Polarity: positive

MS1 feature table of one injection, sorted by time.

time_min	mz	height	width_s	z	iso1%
15.01	217.003	7.0e5	47	-	-
15.01	224.012	6.4e5	31	-	-
15.01	228.007	3.5e5	110	-	-
15.01	202.078	2.7e5	126	-	-
15.01	170.469	2.3e5	22	-	-
15.01	403.809	2.2e5	50	-	-
15.01	170.469	2.2e5	25	-	-
15.01	253.965	1.7e5	38	-	-
15.06	172.977	6.9e5	35	-	-
15.06	128.951	1.8e5	28	-	-
15.11	420.319	1.1e6	38	1	22
15.11	145.327	1.1e6	19	-	-
15.11	266.244	1.1e6	69	1	17
15.11	286.881	7.1e5	63	-	-
15.11	171.993	4.6e5	25	-	-
15.11	199.975	3.5e5	16	-	-
15.11	213.983	2.6e5	85	-	-
15.11	181.988	2.0e5	31	-	-
15.17	304.892	1.2e6	66	-	-
15.17	204.967	8.8e5	41	-	-
15.17	226.012	4.6e5	22	-	-
15.17	207.159	4.4e5	41	-	-
15.17	141.958	3.4e5	113	-	-
15.17	235.980	2.3e5	22	-	-
15.17	201.983	2.2e5	31	-	-
15.17	229.141	1.8e5	41	-	-
15.17	118.470	1.8e5	107	-	-
15.22	201.976	6.1e5	50	-	-
15.22	203.971	3.1e5	35	-	-
15.22	243.002	2.4e5	72	-	-
15.22	249.970	2.4e5	110	-	-
15.27	145.326	1.3e6	16	-	-
15.27	420.319	1.0e6	19	1	25
15.27	204.966	6.3e5	16	-	-
15.27	145.327	4.7e5	19	-	-
15.27	211.004	4.5e5	19	-	-
15.27	199.975	3.5e5	16	-	-
15.27	187.959	3.3e5	41	-	-
15.27	241.884	2.8e5	227	-	-
15.27	354.874	2.1e5	35	-	-
15.27	170.980	2.1e5	35	-	-
15.27	293.855	1.9e5	41	-	-
15.32	277.965	1.1e6	22	-	-
15.32	145.327	8.2e5	9	-	-
15.32	397.191	4.4e5	63	-	-
15.32	331.885	3.6e5	104	-	-
15.32	200.996	3.5e5	31	-	-
15.32	181.014	2.8e5	72	-	-
15.32	249.957	2.7e5	66	-	-
15.32	257.928	2.3e5	35	-	-
15.38	228.986	1.0e6	38	1	18
15.38	217.003	7.3e5	19	-	-
15.38	195.993	5.1e5	123	-	-
15.38	207.985	4.6e5	44	-	-
15.38	195.065	3.9e5	22	-	-
15.38	197.992	3.6e5	35	-	-
15.38	237.938	3.3e5	69	-	-
15.38	279.909	2.4e5	53	-	-
15.38	272.902	1.9e5	104	-	-
15.43	258.886	5.2e5	22	-	-
15.43	184.961	4.2e5	28	-	-
15.43	139.988	2.3e5	91	-	-
15.43	113.964	2.2e5	69	-	-
15.48	351.955	7.1e5	28	-	-
15.48	172.977	5.5e5	31	-	-
15.53	211.004	5.0e5	16	-	-
15.53	199.975	4.0e5	63	-	-
15.53	309.131	3.6e5	157	-	-
15.53	304.886	1.9e5	19	-	-
15.53	167.982	1.8e5	66	-	-
15.59	391.284	6.2e5	148	-	-
15.59	224.012	5.2e5	38	-	-
15.59	197.992	3.8e5	16	-	-
15.59	158.003	3.3e5	25	-	-
15.59	183.988	2.1e5	44	-	-
15.64	145.325	8.9e5	19	-	-
15.64	245.993	6.6e5	50	-	-
15.64	196.017	5.9e5	173	-	-
15.64	339.988	3.9e5	16	-	-
15.64	158.002	2.4e5	53	-	-
15.64	185.023	1.7e5	35	-	-
15.69	145.326	1.3e6	28	-	-
15.69	195.065	8.7e5	13	-	-
15.69	217.003	8.1e5	38	-	-
15.69	186.981	6.9e5	91	-	-
15.69	207.985	3.6e5	44	-	-
15.69	167.013	3.3e5	72	-	-
15.69	217.047	3.1e5	16	-	-
15.69	172.956	1.7e5	44	-	-
15.69	229.141	1.6e5	28	-	-
15.74	286.881	4.2e5	16	-	-
15.74	217.998	4.1e5	44	-	-
15.74	203.983	3.4e5	22	-	-
15.74	258.966	3.1e5	25	-	-
15.74	156.990	2.5e5	66	-	-
15.74	195.912	1.7e5	60	-	-
15.74	176.013	1.5e5	25	-	-
15.80	254.949	6.9e5	35	-	-
15.80	284.911	4.4e5	41	-	-
15.80	309.131	4.3e5	35	-	-
15.80	224.186	4.1e5	44	-	-
15.80	239.225	3.1e5	28	-	-
15.80	349.179	2.7e5	44	-	-
15.80	466.249	2.2e5	41	-	-
15.80	170.980	1.9e5	47	-	-
15.80	209.661	1.8e5	123	-	-
15.85	277.965	1.3e6	41	-	-
15.85	191.164	5.4e5	16	-	-
15.85	302.896	3.3e5	53	-	-
15.85	213.146	2.9e5	16	-	-
15.85	201.983	2.2e5	53	-	-
15.90	184.985	1.1e6	16	-	-
15.90	258.887	5.5e5	50	-	-
15.90	215.982	2.1e5	25	-	-
15.95	145.325	1.2e6	22	-	-
15.95	224.012	5.8e5	22	-	-
15.95	305.950	5.5e5	31	-	-
15.95	230.982	3.8e5	28	-	-
15.95	200.991	3.4e5	31	-	-
15.95	189.980	3.4e5	88	-	-
15.95	290.081	2.9e5	13	-	-
15.95	255.232	2.7e5	31	-	-
15.95	253.038	1.9e5	31	-	-
16.01	145.325	1.2e6	25	-	-
16.01	304.892	9.6e5	28	-	-
16.01	211.004	4.4e5	28	-	-
16.01	251.185	3.1e5	85	-	-
16.01	276.897	2.7e5	110	-	-
16.01	311.886	2.3e5	35	-	-
16.06	266.244	1.0e6	31	-	-
16.06	254.949	6.3e5	25	-	-
16.06	284.911	5.3e5	28	-	-
16.06	184.961	3.7e5	16	-	-
16.06	304.014	2.6e5	28	-	-
16.06	332.893	2.3e5	72	-	-
16.11	184.985	1.2e6	22	-	-
16.11	442.337	8.9e5	16	-	-
16.11	262.988	5.4e5	79	-	-
16.11	113.992	5.3e5	16	-	-
16.11	201.976	5.1e5	60	-	-
16.11	232.967	4.6e5	110	-	-
16.11	167.013	4.2e5	50	-	-
16.11	286.881	4.1e5	28	-	-
16.11	207.159	4.0e5	60	-	-
16.11	309.937	2.5e5	44	-	-
16.11	181.978	1.4e5	22	-	-
16.16	217.003	7.3e5	47	-	-
16.16	304.175	5.2e5	135	-	-
16.16	269.175	4.3e5	9	-	-
16.16	203.983	3.8e5	35	-	-
16.16	158.003	3.7e5	63	-	-
16.16	203.971	3.0e5	82	-	-
16.16	183.988	2.8e5	79	-	-
16.16	213.983	2.4e5	94	-	-
16.16	229.141	2.3e5	16	-	-
16.22	288.290	7.4e5	13	-	-
16.22	245.993	5.4e5	16	-	-
16.22	266.938	5.1e5	85	-	-
16.22	207.985	3.7e5	88	-	-
16.22	403.809	3.1e5	22	-	-
16.22	439.221	2.2e5	41	-	-
16.22	251.164	1.6e5	19	-	-
16.22	128.951	1.4e5	69	-	-
16.27	368.264	1.2e6	16	-	-
16.27	373.220	9.1e5	13	-	-
16.27	228.986	8.8e5	57	-	-
16.27	224.012	5.1e5	35	-	-
16.27	325.042	4.3e5	9	-	-
16.27	187.960	4.2e5	22	-	-
16.27	217.998	4.1e5	22	-	-
16.27	393.220	3.3e5	113	-	-
16.27	280.915	2.0e5	85	-	-
16.27	191.001	1.7e5	28	-	-
16.32	277.965	1.2e6	22	-	-
16.32	145.324	1.2e6	13	-	-
16.32	184.985	9.4e5	19	-	-
16.32	351.238	6.3e5	13	-	-
16.32	412.291	3.3e5	19	-	-
16.32	325.937	3.0e5	227	-	-
16.32	171.993	2.9e5	57	-	-
16.32	141.983	2.2e5	63	-	-
16.32	170.469	1.8e5	38	-	-
16.37	304.891	1.1e6	13	-	-
16.37	113.992	5.3e5	44	-	-
16.37	230.982	3.8e5	22	-	-
16.37	273.167	2.9e5	38	-	-
16.43	420.319	1.3e6	255	1	19
16.43	327.057	1.2e6	13	-	-
16.43	145.323	1.0e6	16	-	-
16.43	205.143	9.5e5	19	-	-
16.43	197.993	3.6e5	28	-	-
16.43	224.186	3.4e5	22	-	-
16.43	239.225	2.7e5	47	-	-
16.43	180.990	2.5e5	50	-	-
16.43	205.142	2.4e5	22	-	-
16.48	172.977	7.8e5	57	-	-
16.48	226.012	6.6e5	66	-	-
16.48	284.911	5.4e5	19	-	-
16.48	222.170	5.1e5	16	-	-
16.48	428.178	4.1e5	25	-	-
